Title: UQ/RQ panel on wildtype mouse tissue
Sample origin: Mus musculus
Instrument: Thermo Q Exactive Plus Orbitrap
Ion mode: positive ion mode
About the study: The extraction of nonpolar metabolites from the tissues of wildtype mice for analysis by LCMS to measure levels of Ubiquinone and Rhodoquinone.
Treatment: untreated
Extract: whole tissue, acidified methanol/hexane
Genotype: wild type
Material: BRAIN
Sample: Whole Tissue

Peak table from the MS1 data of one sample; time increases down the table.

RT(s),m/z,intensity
322,773.447,2.4e4
322,817.703,1.8e4
322,600.613,1.8e4
322,673.539,1.6e4
323,914.784,5.7e4
323,925.689,3.7e4
323,723.500,2.6e4
323,951.707,2.2e4
323,863.759,1.7e4
323,955.747,1.5e4
323,775.571,1.5e4
323,932.801,5.8e4
323,931.799,3.9e4
323,958.814,2.8e4
323,658.638,1.9e4
323,789.524,1.9e4
323,681.668,1.7e4
323,874.777,1.6e4
323,986.806,1.6e4
324,879.761,4.0e4
324,830.723,2.0e4
324,643.518,1.5e4
325,881.646,4.9e4
325,760.585,2.5e4
325,774.592,1.9e4
325,994.791,5.3e4
325,623.505,2.0e4
326,766.524,4.0e4
326,971.771,2.4e4
326,908.791,2.3e4
327,934.837,2.9e4
327,876.806,1.9e4
327,746.561,1.8e4
327,601.467,1.6e4
327,972.769,2.9e4
327,632.556,2.0e4
327,738.515,2.0e4
327,775.580,1.7e4
327,656.521,1.6e4
328,744.675,2.1e4
328,794.693,2.1e4
328,899.766,2.1e4
328,958.796,1.6e4
328,651.659,2.1e4
328,886.731,1.9e4
328,788.651,1.9e4
328,615.487,1.6e4
329,892.726,5.0e4
329,891.676,3.6e4
329,965.693,3.1e4
329,635.463,3.0e4
329,936.704,2.8e4
329,907.667,2.7e4
329,925.725,2.7e4
329,949.719,2.7e4
329,933.689,2.3e4
329,696.661,2.3e4
329,928.752,2.0e4
329,950.736,2.0e4
329,710.501,1.8e4
329,951.712,1.7e4
329,624.604,1.6e4
330,918.750,5.3e4
330,923.752,5.5e4
330,801.668,1.9e4
331,787.617,2.3e4
332,816.689,1.5e4
332,604.608,2.3e4
332,882.678,1.6e4
332,617.480,1.6e4
332,744.575,1.4e4
333,672.531,3.3e4
333,907.679,3.2e4
333,866.650,2.3e4
333,716.432,2.1e4
333,881.635,1.7e4
333,659.510,1.6e4
333,666.643,1.5e4
333,834.585,5.4e4
333,621.442,3.2e4
333,614.483,2.9e4
333,645.504,2.4e4
333,840.698,2.3e4
333,865.653,2.2e4
333,723.503,2.2e4
333,748.553,2.0e4
333,702.538,1.9e4
333,820.627,1.7e4
333,794.707,1.6e4
334,717.432,3.4e4
334,762.558,1.5e4
335,767.532,1.5e4
335,798.669,1.5e4
336,917.680,3.2e4
336,847.661,2.0e4
336,906.768,1.8e4
336,842.713,3.9e4
336,863.617,1.9e4
336,836.714,1.7e4
336,931.671,1.5e4
336,927.754,1.5e4
337,970.790,4.6e4
337,865.662,2.4e4
337,991.713,1.7e4
338,965.694,3.0e4
338,786.604,2.5e4
338,975.739,1.8e4
338,892.675,3.3e4
338,949.725,2.6e4
338,851.669,2.4e4
338,690.523,1.6e4
339,723.512,2.4e4
339,732.552,2.0e4
339,792.692,1.7e4
339,889.792,4.4e4
339,915.781,2.7e4
339,638.651,2.5e4
339,617.477,1.5e4
340,917.801,3.4e4
340,899.751,2.9e4
340,940.759,1.9e4
340,673.537,1.8e4
340,943.815,1.7e4
341,891.795,2.6e4
341,932.815,1.9e4
341,845.731,5.2e4
341,862.759,4.5e4
341,938.736,3.1e4
341,738.518,1.6e4
342,834.687,4.2e4
342,925.749,3.1e4
342,884.682,2.9e4
342,891.646,2.2e4
342,702.520,2.2e4
342,751.529,1.8e4
342,726.464,1.5e4
343,788.499,2.3e4
343,906.800,1.6e4
343,692.704,1.5e4
344,883.671,4.0e4
344,864.789,2.3e4
344,835.705,1.9e4
344,682.483,1.8e4
344,665.584,1.7e4
344,912.723,4.0e4
344,917.672,3.6e4
344,907.667,3.3e4
344,766.527,3.1e4
344,866.636,2.2e4
344,794.688,1.4e4
345,697.651,2.0e4
345,945.714,1.7e4
345,605.529,1.6e4
345,753.519,1.6e4
345,673.523,1.5e4
345,969.720,1.4e4
346,996.804,5.1e4
346,813.717,2.3e4
346,787.605,1.9e4
346,856.748,1.6e4
347,808.690,2.2e4
347,619.436,1.6e4
347,886.701,1.5e4
347,796.672,1.5e4
347,852.675,1.5e4
348,738.507,2.2e4
348,710.499,1.5e4
349,908.685,2.1e4
349,836.686,1.7e4
349,974.822,1.4e4
349,951.742,4.4e4
349,916.649,2.5e4
349,625.395,2.2e4
350,915.681,5.9e4
350,899.718,4.8e4
350,621.630,2.8e4
350,901.709,2.1e4
350,940.741,1.5e4
351,868.731,4.0e4
351,885.696,3.8e4
351,788.519,2.4e4
351,677.476,2.0e4
351,726.455,1.8e4
351,931.674,1.6e4
351,792.566,1.6e4
351,914.744,1.6e4
351,793.585,1.6e4
351,656.528,1.5e4
351,746.564,1.4e4
351,643.614,1.6e4
351,767.530,1.6e4
351,934.687,1.5e4
352,906.741,5.2e4
352,891.806,2.0e4
352,918.827,2.8e4
352,889.660,2.5e4
352,605.415,1.8e4
353,944.836,1.7e4
354,916.814,4.4e4
354,642.513,2.7e4
354,864.766,2.4e4
354,892.816,2.0e4
354,773.449,1.7e4
354,931.688,1.6e4
354,792.586,1.5e4
355,875.706,5.8e4
355,849.682,5.0e4
356,818.730,3.9e4
356,823.676,3.5e4
356,924.790,3.3e4
356,864.789,2.8e4
356,881.649,2.7e4
356,702.536,2.2e4
356,633.642,2.2e4
356,886.712,2.2e4
356,928.731,2.1e4
356,914.762,1.8e4
356,820.751,1.6e4
356,945.715,1.5e4
356,929.708,1.5e4
356,879.767,1.5e4
356,905.644,1.5e4
357,872.769,4.4e4
357,933.684,3.7e4
357,839.654,3.5e4
357,908.682,2.8e4
357,813.628,2.3e4
357,903.741,2.2e4
357,940.757,1.8e4
357,793.725,1.7e4
357,842.684,1.5e4
357,656.534,1.5e4
357,762.554,1.5e4
358,686.545,2.4e4
358,797.673,2.3e4
358,661.511,1.5e4
358,836.695,1.5e4
359,792.714,2.5e4
359,873.782,2.1e4
359,677.484,1.7e4
359,800.683,1.5e4
359,787.622,2.9e4
359,723.509,2.6e4
359,936.705,2.3e4
359,660.497,2.2e4
359,631.627,2.2e4
359,877.720,1.9e4
359,604.609,1.8e4
359,732.546,1.6e4
359,700.562,1.5e4
360,851.683,3.2e4
360,611.618,2.6e4
360,934.681,2.6e4
360,822.635,2.1e4
360,669.420,2.0e4
360,931.680,1.9e4
360,887.705,1.9e4
360,835.706,1.7e4
360,765.526,1.6e4
360,863.630,1.5e4
360,629.504,1.5e4
360,728.595,1.4e4
360,771.644,5.1e4
360,814.692,1.9e4
360,693.469,1.6e4
361,916.799,2.5e4
361,829.699,1.7e4
361,800.670,1.6e4
362,849.661,2.5e4
362,808.672,5.8e4
362,714.593,3.2e4
362,840.692,3.1e4
362,638.653,2.0e4
362,881.653,1.7e4
362,744.579,1.5e4
362,918.834,1.5e4
363,972.806,4.1e4
363,939.736,2.7e4
363,949.817,2.1e4
363,900.802,2.1e4
363,915.701,2.1e4
363,993.725,2.0e4
363,977.756,1.8e4
363,751.525,1.7e4
363,929.726,1.5e4
363,665.589,1.5e4
363,716.548,2.2e4
363,650.689,2.1e4
363,764.522,1.7e4
364,829.713,1.7e4
364,742.627,1.7e4
365,944.699,2.5e4
365,885.689,2.7e4
365,604.618,1.7e4
366,731.489,1.7e4
366,767.530,1.4e4
367,742.616,1.9e4
367,669.431,1.8e4
367,617.480,1.4e4
368,692.608,1.6e4
368,626.578,2.9e4
368,925.782,2.4e4
369,898.763,3.4e4
369,933.699,2.9e4
369,936.714,2.6e4
369,810.554,2.0e4
369,645.508,1.8e4
369,673.523,1.6e4
369,738.521,1.5e4
369,800.656,1.4e4
370,686.435,3.8e4
370,865.682,3.6e4
370,642.372,2.6e4
370,915.689,2.5e4
370,941.702,2.2e4
370,633.647,1.9e4
370,744.588,1.7e4
370,900.778,1.6e4
370,733.542,1.6e4
370,830.653,1.5e4
370,692.620,1.7e4
370,914.744,1.5e4
371,827.688,2.2e4
371,637.596,2.2e4
372,642.607,2.8e4
372,748.553,1.7e4
372,767.535,1.6e4
372,713.444,1.5e4
372,730.567,2.1e4
372,677.488,1.6e4
373,654.608,4.8e4
373,670.627,4.1e4
373,605.418,2.1e4
373,822.648,1.5e4
373,662.609,1.5e4
373,828.697,2.2e4
373,727.466,1.7e4
373,689.533,1.6e4
374,636.589,5.2e4
374,694.634,4.0e4
374,726.457,2.0e4
374,814.684,1.7e4
375,969.728,5.1e4
375,953.756,3.9e4
375,946.707,2.4e4
375,753.513,1.6e4
375,601.475,1.5e4
375,669.427,1.4e4
375,673.525,1.5e4
375,733.549,1.5e4
376,950.817,5.1e4
376,624.598,2.8e4
376,951.839,2.5e4
376,851.699,2.9e4
376,985.701,2.2e4
378,901.721,5.8e4
378,890.630,1.6e4
378,822.633,1.5e4
379,918.688,5.1e4
379,848.630,2.9e4
379,849.649,1.5e4
379,776.579,1.5e4
379,732.556,2.2e4
379,608.604,1.9e4
379,702.522,1.8e4
379,914.736,1.8e4
379,853.741,1.7e4
379,726.463,1.6e4
379,719.549,1.5e4
380,892.806,1.9e4
381,766.529,3.4e4
381,963.694,1.8e4
381,601.519,1.8e4
381,905.765,3.8e4
381,926.833,2.8e4
381,962.703,2.4e4
381,609.598,1.7e4
382,879.765,4.6e4
382,924.783,3.9e4
383,870.702,3.1e4
383,961.695,2.2e4
383,880.637,2.2e4
383,649.441,2.2e4
383,710.516,2.0e4
383,669.443,1.8e4
383,650.437,1.6e4
383,796.530,1.6e4
383,887.709,1.5e4
383,935.706,5.6e4
383,853.731,3.3e4
383,871.728,3.2e4
383,760.583,2.2e4
383,677.474,1.6e4
384,672.529,3.5e4
384,848.795,3.2e4
384,810.551,1.9e4
384,600.609,1.8e4
384,791.555,1.6e4
384,667.622,1.9e4
384,773.425,1.4e4
